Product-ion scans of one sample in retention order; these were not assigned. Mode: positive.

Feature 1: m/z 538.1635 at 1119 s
strong (>30%): 417.0361 283.0490 149.0453 281.0519 301.0599 299.0625 282.0520 300.0630
medium (5-30%): 346.9748 151.0421 343.0167 361.0268 147.0660 221.0850 328.9641 416.0379 167.0558 415.0370

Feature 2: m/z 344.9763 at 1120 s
strong (>30%): 327.1964 328.2663 256.2718 299.2413 289.1162 302.9990
medium (5-30%): 257.1952 175.0426 281.1094 117.1082 317.1883 241.1854 263.1089 106.1261 147.0282 217.0731 229.2759 326.2144

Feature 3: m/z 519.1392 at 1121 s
strong (>30%): 281.0521 299.0629 149.0453 344.9769
medium (5-30%): 280.2636 415.0365 147.0658 500.4882 225.0461 359.0280 326.9653 341.0208 167.0553 501.4861 274.9436 262.2509 489.5177 147.1431

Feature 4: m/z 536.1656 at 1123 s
strong (>30%): 281.0517 299.0625 415.0377 149.0452
medium (5-30%): 344.9774 221.0849 341.0187 359.0294 223.0642 147.0660 326.9668 167.0558 239.0956
weak (<5%): 225.0435

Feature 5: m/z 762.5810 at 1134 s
strong (>30%): 184.0740 186.0784 185.0776
medium (5-30%): 187.0818
weak (<5%): 125.0002

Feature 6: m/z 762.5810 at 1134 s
strong (>30%): 184.0096 186.0600 185.0290
medium (5-30%): 187.0328

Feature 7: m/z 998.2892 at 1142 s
strong (>30%): 964.2990 429.1513 504.1633
medium (5-30%): 503.1541 430.1013 963.1848 355.1227 371.1789 356.2218 445.2309 281.1653 299.1321 962.3156 342.0839 372.1183 725.6689 267.0589 341.0640

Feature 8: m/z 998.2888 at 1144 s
strong (>30%): 963.3575 503.1771 429.1634 355.1311
medium (5-30%): 445.1088 371.0772 962.2084 341.0955 281.1403 651.1348 299.1285 725.1770 267.1558
weak (<5%): 960.7805 741.3422

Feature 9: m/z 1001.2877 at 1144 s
strong (>30%): 966.3486 965.5256
medium (5-30%): 431.2124 504.2209 429.1924 430.1815 505.1701 355.2604 503.3489 372.3111 371.2475 446.2177 356.0773 281.1927 415.2953 357.1370 886.5612 265.2164

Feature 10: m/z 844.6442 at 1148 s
strong (>30%): 806.7036 786.7180
medium (5-30%): 785.6623 807.6808 844.6544 784.6767 184.0470

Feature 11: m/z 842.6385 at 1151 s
strong (>30%): 659.5039 184.0738 146.9824
medium (5-30%): 637.5198 783.5068 236.8534 158.8060 359.0014 195.8793 343.2037 125.8700 690.2143 448.1226 214.8128

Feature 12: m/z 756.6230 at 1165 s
strong (>30%): 184.0738 185.0774
medium (5-30%): 186.0781

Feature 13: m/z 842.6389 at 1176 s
strong (>30%): 783.6537 784.7126
medium (5-30%): 782.6884 184.1281 544.4171

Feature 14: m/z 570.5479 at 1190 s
strong (>30%): 272.2949 225.1953
medium (5-30%): 553.4204 254.2997 328.3390 496.5695 135.0854 311.2843 552.4573 271.2921 123.1123
weak (<5%): 137.1135 149.1694

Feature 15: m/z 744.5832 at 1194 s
strong (>30%): 184.0924
medium (5-30%): 185.0391 503.3651
weak (<5%): 186.0394

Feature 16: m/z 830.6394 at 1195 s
strong (>30%): 647.5615 184.0740
medium (5-30%): 771.5560 146.9820 646.5533 647.4370 185.0775
weak (<5%): 162.9557

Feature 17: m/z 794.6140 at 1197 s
strong (>30%): 735.5389 184.1006
medium (5-30%): 611.5712

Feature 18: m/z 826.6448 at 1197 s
strong (>30%): 184.0736
medium (5-30%): 104.1068 464.3534 688.4322 716.5841 658.2357 383.0256 96.0828 159.1256 757.0558 311.0927 236.2592 332.8664 120.9735 307.6998 136.1170

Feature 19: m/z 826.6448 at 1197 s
strong (>30%): 826.6398 767.5957
medium (5-30%): 768.6967 794.7111 464.4351 808.6620 462.4128 807.7309 766.6075
weak (<5%): 184.1386 795.7184 790.6722 809.6083 685.6052 641.5838 764.6732 765.7568 741.7701

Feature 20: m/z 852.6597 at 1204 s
strong (>30%): 794.7595 793.6104 735.7141
medium (5-30%): 792.7811 490.4550 834.7238 817.6835 816.8665 791.9326 478.3597 832.7881 835.6455 462.4542 795.6340 721.9757 823.0284 807.9510 608.2708

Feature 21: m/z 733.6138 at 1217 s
strong (>30%): 184.0739
medium (5-30%): 185.0775 186.0782

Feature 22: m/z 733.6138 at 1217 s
strong (>30%): 184.1061 185.0898
medium (5-30%): 715.6929 186.1124

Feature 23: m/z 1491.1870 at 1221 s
strong (>30%): 943.7081 760.6644 731.6658
medium (5-30%): 774.6981

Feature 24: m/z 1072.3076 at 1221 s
strong (>30%): 1037.3485 355.0484 429.1141 503.1012 1036.4733
medium (5-30%): 371.1108 281.0471 445.1498 577.1426 341.0986 799.3279 1035.1964 519.1551 815.3681 299.0758 267.0242
weak (<5%): 1021.4247 285.0257

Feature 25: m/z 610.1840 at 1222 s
strong (>30%): 355.0712 221.0852
medium (5-30%): 285.0104 281.0520 299.0627 149.0454 400.9861 415.0380 239.0957 267.0001
weak (<5%): 418.9967 344.9778

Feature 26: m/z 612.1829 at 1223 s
strong (>30%): 357.0689 355.0711 356.0717 221.0851
medium (5-30%): 285.0103 149.0453 281.0518 402.9841 299.0626 239.0955 287.0077 222.0857 286.0106 223.0814 417.0363 283.0492 301.0597 267.0002

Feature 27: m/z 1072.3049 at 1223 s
strong (>30%): 1039.3799 355.1333 1038.3274 429.2440
medium (5-30%): 503.2782 357.1181 498.3976 356.1555 371.1718 430.1888 431.1110 504.2797 505.1456 447.2386 372.1812 341.2126 578.3887 800.8924

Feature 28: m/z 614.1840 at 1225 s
strong (>30%): 357.0691 358.0694 356.0720 359.0669 221.0852
medium (5-30%): 287.0076 355.0714 223.0816 149.0453 283.0492 222.0855 301.0600 285.0105 402.9840 286.0107 403.9838 281.0521 151.0420

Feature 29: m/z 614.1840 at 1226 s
strong (>30%): 357.1103 358.0381 356.1731 359.0066
medium (5-30%): 355.1769 580.1619 581.1201 373.0945 596.2156
weak (<5%): 374.1231 283.0547

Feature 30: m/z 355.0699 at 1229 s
strong (>30%): 267.0508 285.0260
medium (5-30%): 269.0200 339.1812 337.3962

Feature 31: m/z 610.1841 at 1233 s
strong (>30%): 355.0710 221.0850
medium (5-30%): 285.0103 281.0518 149.0453 299.0625 400.9861 415.0380 239.0956 266.9999
weak (<5%): 418.9962 344.9774

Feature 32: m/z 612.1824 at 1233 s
strong (>30%): 357.0687 355.0710 356.0713 221.0850
medium (5-30%): 149.0452 285.0102 402.9836 281.0519 287.0071 299.0625 417.0354 239.0956 223.0811 283.0493 301.0598 286.0112 267.0000 268.9974

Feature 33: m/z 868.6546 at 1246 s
strong (>30%): 810.6643 808.6228
medium (5-30%): 809.6011 502.3392 584.3724 506.4706

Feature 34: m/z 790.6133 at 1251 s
strong (>30%): 184.0737 186.0780 185.0773
medium (5-30%): 187.0816

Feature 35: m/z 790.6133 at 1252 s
strong (>30%): 184.0930 185.0447 186.0797
medium (5-30%): 187.0321

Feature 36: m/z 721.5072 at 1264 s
strong (>30%): 703.5254 184.0862 597.6199 575.7473
medium (5-30%): 186.0961 280.2975 685.5939 464.4814 591.4230 185.0362 663.5870 491.3502 712.0156 281.2504 160.9994 383.2921 596.6774 517.4500

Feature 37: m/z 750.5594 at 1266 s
strong (>30%): 184.0739
medium (5-30%): 185.0775 146.9822 186.0784 626.5203

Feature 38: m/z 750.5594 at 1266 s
strong (>30%): 184.0526 625.5660 626.5745
medium (5-30%): 185.0800 390.2923 663.5182 364.2537 706.6219 392.3257 732.7407
weak (<5%): 707.5783 387.4144

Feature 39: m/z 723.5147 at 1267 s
strong (>30%): 664.5679 663.6448 599.5938 705.4409
medium (5-30%): 598.6113 625.5976 706.4756 576.8058 577.6126 184.1300 608.5817 635.5394 593.4185 185.1455 186.1075 603.6956 517.8168
weak (<5%): 714.4587

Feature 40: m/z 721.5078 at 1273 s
strong (>30%): 184.0738
medium (5-30%): 185.0775 186.0775

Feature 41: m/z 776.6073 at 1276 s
strong (>30%): 184.0930 651.6551
medium (5-30%): 652.6250 185.0450

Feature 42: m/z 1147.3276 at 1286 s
strong (>30%): 1113.1687
medium (5-30%): 1111.9711 354.9553 429.2018 503.0369 431.1054 402.3388 891.2994 359.1231 1097.4641 299.1560 373.2972 754.9297 1074.8605 874.3454 1073.5983 357.2056 267.1544

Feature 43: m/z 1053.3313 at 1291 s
strong (>30%): 993.6978 1035.7615 968.7035 836.2443 834.6475 1034.7931 995.9022 1044.5776 823.6567
medium (5-30%): 966.1716 992.7499 978.8148 894.6860 911.7380 746.6639 794.7958 822.6974 1009.7958

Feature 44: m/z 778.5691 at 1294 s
strong (>30%): 390.2970 393.2930 392.3135 389.3524 760.5918
medium (5-30%): 386.2919 394.2751 759.6113 385.2819 387.2801 418.3169

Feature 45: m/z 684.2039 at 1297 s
strong (>30%): 341.0193 359.0297 355.0716 221.0854 149.0455 225.0439 429.0904
medium (5-30%): 285.0107 281.0522 400.9865 239.0959 299.0629 342.0195 360.0301 356.0723 267.0002 207.0332 147.0663

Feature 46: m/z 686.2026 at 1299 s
strong (>30%): 341.0186 343.0166 361.0273 359.0294 221.0850 355.0710 357.0689 149.0453 342.0190 431.0881 360.0298 225.0437 356.0715
medium (5-30%): 429.0898 430.0908 285.0103 239.0956 223.0802

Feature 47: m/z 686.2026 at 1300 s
strong (>30%): 431.0953 429.1390 430.1505
medium (5-30%): 357.0762 355.1102 343.0424 356.1292 341.0451
weak (<5%): 342.0273

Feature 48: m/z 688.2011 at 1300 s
strong (>30%): 343.0170 361.0279 357.0692 149.0455 221.0852 344.0166 342.0191 362.0278 360.0296 431.0881 341.0193 225.0442 223.0814 345.0157 359.0337 363.0253 358.0698 356.0723

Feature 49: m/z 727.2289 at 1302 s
strong (>30%): 683.6498
medium (5-30%): 684.7010 709.5895 708.7634 311.3090 682.6133 691.6677 667.3823 563.4551 555.4857
weak (<5%): 710.3715 386.3381 513.8465 653.4178

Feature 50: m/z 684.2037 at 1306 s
strong (>30%): 341.0186 359.0292 355.0708 221.0849 429.0896 149.0452
medium (5-30%): 225.0435 285.0103 281.0517 239.0954 400.9859 299.0623 266.9998 475.0046 207.0327 223.0641 147.0660 418.9960

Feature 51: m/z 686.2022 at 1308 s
strong (>30%): 343.0166 341.0188 361.0272 359.0294 357.0689 221.0850 355.0713 431.0882 149.0453 360.0299 225.0437 342.0191 356.0721 429.0904
medium (5-30%): 223.0803 285.0104 281.0522 430.0898

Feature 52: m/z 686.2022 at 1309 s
strong (>30%): 343.0163 361.0274 357.0688 149.0452 363.0259 221.0854 362.0282 344.0175 345.0143 342.0186 431.0890
medium (5-30%): 359.0632 433.0876 360.0298 223.0808 225.0442 341.0190 358.0693

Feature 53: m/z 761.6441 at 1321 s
strong (>30%): 184.0615
medium (5-30%): 185.0909 743.8188 186.1167 742.8821

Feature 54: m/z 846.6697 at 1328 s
strong (>30%): 788.7195 787.6155
medium (5-30%): 837.1939

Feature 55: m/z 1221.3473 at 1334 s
strong (>30%): 1186.3439 503.3381 811.9565 1185.3843 341.1394 785.8007 818.3419 430.1416 445.3625 429.2078
medium (5-30%): 1177.9963 1160.9855 372.2538 281.1620 808.7998 356.1396 635.6315 652.2197

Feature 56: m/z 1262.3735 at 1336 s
strong (>30%): 1233.2897 807.8932 475.1679 1031.6750 1220.3177 834.0124 1231.8638 820.8527 1175.0115 1246.6986 810.8358 1049.9283 1177.7677
medium (5-30%): 1246.0291 1078.8960 606.6118 1196.1802 808.7595

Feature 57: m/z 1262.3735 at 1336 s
strong (>30%): 1174.1130 857.0722 807.7828 825.7020 1040.1111
medium (5-30%): 808.7211 815.7520 1099.0889 1011.9628 1253.3024 528.3124 1172.9718 836.7443 634.3827 1207.3054 952.3621 873.7134 1151.2618

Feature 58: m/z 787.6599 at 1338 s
strong (>30%): 184.0630
medium (5-30%): 185.0528 769.6951 768.7205 186.0260

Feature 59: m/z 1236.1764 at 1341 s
strong (>30%): 1188.0812 1220.0824 1130.1732 1114.1654 1202.2023 1100.1626
medium (5-30%): 1204.1857 1218.9049 1026.0669 1099.0833 1129.1329 830.9831 1201.4946 1113.1941 831.8587 1203.2131
weak (<5%): 1188.6869

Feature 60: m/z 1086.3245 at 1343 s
strong (>30%): 1038.1780 355.0260 429.0923 504.1315
medium (5-30%): 503.1238 430.1616 1052.2291 1037.0548 356.0208 281.0150 341.0319 578.1771 1021.8973 299.1166 577.2591 371.1213 445.2013 282.0055

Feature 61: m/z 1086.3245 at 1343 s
strong (>30%): 355.0145 1037.2858 503.0847 429.0364 1036.5914 1051.3901
medium (5-30%): 280.9725 577.0820 445.0683 371.0606 341.1338 1070.2312 1050.7257 266.9579 299.0898 325.0129 1035.2637 284.9694

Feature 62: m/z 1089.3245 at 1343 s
strong (>30%): 1040.3754 355.1091 1039.5785 356.1721
medium (5-30%): 1054.3359 504.3358 357.1657 431.1810 505.3136 430.1740 503.2153 429.2187 1038.5991 432.1501 281.0619 358.1172 578.1840 506.2645

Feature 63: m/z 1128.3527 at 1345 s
strong (>30%): 1041.1510 1111.8856 844.6554 1040.3418 918.3704 966.8195 1068.8857 833.8731 1047.7816 1110.9529 797.6113 606.4755 843.3240 1113.2675 808.7051 534.5462 947.0736 1084.9014

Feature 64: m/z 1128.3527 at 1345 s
strong (>30%): 1109.9884 1040.0492 1043.8157 1053.8374 807.7071 1093.0029 1067.9059 1111.1699 853.0753
medium (5-30%): 823.6727 1054.6604 1066.3802 800.8646 837.7493 1042.9199 1084.9912 1075.1042 982.3608

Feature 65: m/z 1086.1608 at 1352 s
strong (>30%): 1070.2417 1054.1252
medium (5-30%): 1069.3536 966.2701

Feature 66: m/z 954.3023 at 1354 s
strong (>30%): 237.0800
medium (5-30%): 238.0806 239.0767 311.0997
weak (<5%): 223.0645

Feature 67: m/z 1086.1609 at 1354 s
strong (>30%): 1053.0797 1069.2229 1068.5885
medium (5-30%): 965.1086

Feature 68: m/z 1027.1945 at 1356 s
strong (>30%): 995.1760
medium (5-30%): 1011.0722 907.1202 994.4505
weak (<5%): 906.2845 995.7775

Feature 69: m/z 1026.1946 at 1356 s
strong (>30%): 993.1661
medium (5-30%): 905.1442 1009.2627 1008.5633

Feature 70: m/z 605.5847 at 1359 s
strong (>30%): 588.5183 570.5573 299.2519 346.3257
medium (5-30%): 569.7285

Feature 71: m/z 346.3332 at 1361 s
strong (>30%): 272.2969 254.3012
medium (5-30%): 135.1115 121.1100 271.2916 97.1001 172.2250 158.1826 96.1276 328.3922 136.1473 99.1067
weak (<5%): 107.1099 114.1168 139.0439

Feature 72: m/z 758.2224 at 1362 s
strong (>30%): 281.0519 299.0627 341.0190 149.0454 359.0296 415.0380 355.0713 221.0852 225.0438
medium (5-30%): 429.0902 344.9776 239.0958 285.0106 147.0662 326.9666 167.0559 207.0330 475.0050

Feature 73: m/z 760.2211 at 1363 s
strong (>30%): 281.0516 149.0452 299.0625 221.0850 341.0188 359.0294 417.0358 283.0491 415.0376 343.0165 361.0269 225.0436 282.0522 301.0595 355.0707 300.0629
medium (5-30%): 342.0191 357.0682

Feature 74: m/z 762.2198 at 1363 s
strong (>30%): 149.0453 283.0490 301.0596 281.0519 299.0625 343.0168 282.0520 361.0277 221.0851 417.0361 357.0691 151.0418 300.0629 225.0439 341.0183 223.0816 360.0299 342.0196

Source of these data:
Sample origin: Homo sapiens
MS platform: LTQ Velos ETD
Study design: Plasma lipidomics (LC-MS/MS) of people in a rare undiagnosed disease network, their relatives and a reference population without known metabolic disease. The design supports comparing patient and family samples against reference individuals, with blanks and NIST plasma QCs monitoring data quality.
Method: LC-MS/MS lipidomics positive mode
Material: blood plasma
Clinical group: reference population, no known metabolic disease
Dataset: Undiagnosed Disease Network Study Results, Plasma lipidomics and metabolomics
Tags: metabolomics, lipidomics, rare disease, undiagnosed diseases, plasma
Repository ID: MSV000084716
